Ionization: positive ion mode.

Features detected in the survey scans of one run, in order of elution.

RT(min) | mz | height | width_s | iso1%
17.12 | 565.548 | 3.0e1 | 13 | -
17.12 | 531.380 | 2.4e1 | 5 | -
17.12 | 355.281 | 1.9e1 | 5 | -
17.12 | 685.662 | 1.3e1 | 4 | -
17.13 | 420.316 | 4.7e1 | 3 | -
17.13 | 443.328 | 4.2e1 | 8 | -
17.13 | 534.505 | 3.3e1 | 3 | -
17.13 | 686.660 | 2.9e1 | 12 | -
17.13 | 487.358 | 2.7e1 | 7 | -
17.13 | 494.464 | 2.3e1 | 5 | -
17.13 | 617.580 | 2.2e1 | 6 | -
17.13 | 677.690 | 2.2e1 | 4 | -
17.13 | 601.553 | 1.9e1 | 7 | -
17.13 | 702.871 | 1.8e1 | 5 | -
17.13 | 1348.938 | 1.6e1 | 4 | -
17.13 | 331.213 | 1.5e1 | 4 | -
17.13 | 681.721 | 1.3e1 | 4 | -
17.14 | 523.509 | 2.4e1 | 6 | -
17.14 | 589.553 | 2.1e1 | 4 | -
17.14 | 197.978 | 2.0e1 | 6 | -
17.14 | 691.706 | 1.9e1 | 3 | -
17.14 | 626.572 | 1.4e1 | 4 | -
17.15 | 690.677 | 3.2e1 | 4 | -
17.15 | 619.426 | 2.6e1 | 6 | -
17.15 | 639.660 | 2.1e1 | 7 | -
17.15 | 659.646 | 2.1e1 | 5 | -
17.15 | 734.776 | 2.0e1 | 6 | -
17.15 | 484.483 | 1.7e1 | 5 | -
17.15 | 530.845 | 1.6e1 | 5 | -
17.16 | 430.920 | 4.9e1 | 6 | -
17.16 | 229.142 | 4.3e1 | 4 | -
17.16 | 698.228 | 3.4e1 | 7 | -
17.16 | 553.549 | 3.2e1 | 9 | -
17.16 | 625.653 | 2.7e1 | 8 | -
17.16 | 326.881 | 1.8e1 | 6 | -
17.16 | 572.528 | 1.7e1 | 3 | -
17.16 | 533.488 | 1.7e1 | 3 | -
17.16 | 274.174 | 1.5e1 | 4 | -
17.16 | 694.731 | 1.5e1 | 7 | -
17.17 | 554.568 | 4.9e1 | 3 | 53
17.17 | 607.593 | 3.9e1 | 11 | -
17.17 | 563.538 | 3.1e1 | 3 | -
17.17 | 595.597 | 3.1e1 | 4 | -
17.17 | 672.647 | 2.9e1 | 16 | -
17.17 | 680.706 | 2.7e1 | 15 | -
17.17 | 556.581 | 2.4e1 | 9 | -
17.17 | 422.333 | 2.1e1 | 4 | -
17.17 | 640.581 | 1.6e1 | 3 | -
17.17 | 554.560 | 4.6e1 | 11 | 56
17.17 | 649.655 | 3.7e1 | 6 | -
17.17 | 560.516 | 3.6e1 | 5 | 59
17.17 | 860.606 | 2.8e1 | 5 | -
17.17 | 586.538 | 2.6e1 | 13 | -
17.17 | 665.670 | 2.4e1 | 6 | -
17.17 | 507.464 | 1.3e1 | 5 | -
17.18 | 420.323 | 4.7e1 | 5 | -
17.18 | 536.521 | 4.4e1 | 13 | -
17.18 | 540.548 | 4.3e1 | 22 | -
17.18 | 637.654 | 4.0e1 | 10 | -
17.18 | 642.602 | 2.9e1 | 10 | -
17.18 | 617.587 | 2.4e1 | 6 | -
17.18 | 186.151 | 2.2e1 | 7 | -
17.18 | 535.503 | 2.1e1 | 7 | -
17.18 | 584.598 | 1.9e1 | 4 | -
17.18 | 497.483 | 1.4e1 | 3 | -
17.18 | 557.480 | 1.3e1 | 5 | -
17.19 | 413.272 | 4.4e1 | 7 | -
17.19 | 520.485 | 2.9e1 | 8 | -
17.19 | 702.687 | 2.5e1 | 9 | -
17.19 | 699.228 | 1.7e1 | 6 | -
17.19 | 393.305 | 1.5e1 | 8 | -
17.20 | 602.561 | 4.2e1 | 5 | -
17.20 | 619.604 | 3.7e1 | 13 | -
17.20 | 678.684 | 3.3e1 | 8 | -
17.20 | 102.090 | 2.1e1 | 8 | -
17.20 | 839.635 | 1.8e1 | 4 | -
17.20 | 500.522 | 1.4e1 | 6 | -
17.20 | 693.702 | 1.3e1 | 3 | -
17.20 | 526.424 | 1.3e1 | 6 | -
17.20 | 400.312 | 1.2e1 | 5 | -
17.20 | 490.446 | 8.6e0 | 5 | -
17.21 | 593.588 | 4.1e1 | 20 | -
17.21 | 688.667 | 3.7e1 | 4 | -
17.21 | 304.972 | 3.6e1 | 4 | -
17.21 | 597.614 | 2.7e1 | 11 | -
17.21 | 704.704 | 2.5e1 | 4 | -
17.21 | 583.601 | 2.4e1 | 4 | -
17.21 | 440.945 | 1.8e1 | 5 | -
17.21 | 706.714 | 1.8e1 | 3 | -
17.21 | 136.022 | 1.6e1 | 4 | -
17.21 | 462.850 | 1.3e1 | 8 | -
17.22 | 567.569 | 4.1e1 | 12 | -
17.22 | 581.589 | 3.9e1 | 10 | -
17.22 | 690.685 | 3.2e1 | 4 | -
17.22 | 565.557 | 3.2e1 | 5 | -
17.22 | 623.451 | 3.1e1 | 4 | -
17.22 | 182.190 | 3.1e1 | 19 | -
17.22 | 496.490 | 2.9e1 | 4 | -
17.22 | 628.581 | 2.9e1 | 8 | -
17.22 | 549.508 | 2.3e1 | 6 | -
